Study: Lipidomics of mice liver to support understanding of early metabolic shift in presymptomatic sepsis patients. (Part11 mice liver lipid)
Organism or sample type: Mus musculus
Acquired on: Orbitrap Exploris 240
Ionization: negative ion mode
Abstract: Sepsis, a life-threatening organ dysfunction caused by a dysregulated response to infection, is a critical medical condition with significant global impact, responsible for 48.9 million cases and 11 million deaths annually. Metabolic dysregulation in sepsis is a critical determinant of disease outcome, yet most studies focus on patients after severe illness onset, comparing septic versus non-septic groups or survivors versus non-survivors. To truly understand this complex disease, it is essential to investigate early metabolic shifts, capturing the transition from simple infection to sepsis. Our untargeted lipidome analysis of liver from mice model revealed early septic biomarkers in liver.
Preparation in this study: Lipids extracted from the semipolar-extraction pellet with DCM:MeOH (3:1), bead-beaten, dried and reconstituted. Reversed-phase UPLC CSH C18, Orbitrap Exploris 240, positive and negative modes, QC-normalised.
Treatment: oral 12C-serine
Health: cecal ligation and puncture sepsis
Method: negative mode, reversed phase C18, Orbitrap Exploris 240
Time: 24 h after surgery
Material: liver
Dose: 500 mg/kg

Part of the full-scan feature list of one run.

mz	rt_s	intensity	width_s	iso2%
1035.661	80	9.7e4	3	-
428.028	80	9.4e4	3	-
676.245	80	8.1e4	4	-
598.289	80	7.6e4	4	-
624.295	80	5.5e4	3	-
495.245	80	5.2e4	3	-
460.104	80	5.2e4	5	-
438.056	80	5.0e4	3	-
206.986	80	4.9e4	6	-
284.950	80	4.9e4	23	-
581.997	80	4.9e4	3	-
738.276	81	2.6e5	4	-
204.974	81	2.4e5	68	-
530.301	81	1.7e5	4	-
800.246	81	1.2e5	4	-
274.960	81	8.9e4	15	-
324.942	81	8.5e4	4	-
532.299	81	7.6e4	3	-
203.978	81	7.6e4	9	-
654.312	81	7.1e4	4	-
822.235	81	6.1e4	3	-
660.259	81	6.0e4	4	-
511.962	81	6.0e4	5	-
754.246	81	5.9e4	3	-
366.911	81	5.4e4	17	-
221.842	82	2.6e5	63	-
528.309	82	1.6e5	4	-
342.051	82	6.8e4	36	-
223.839	82	5.9e4	33	-
513.959	82	5.5e4	5	-
728.247	82	5.3e4	3	-
493.133	83	1.3e5	4	-
650.223	84	1.9e5	3	-
568.247	84	1.7e5	3	-
666.189	84	1.1e5	3	-
718.209	84	9.7e4	3	-
588.254	84	9.0e4	4	-
572.384	84	8.0e4	3	-
703.348	84	7.9e4	4	-
734.178	84	7.6e4	3	-
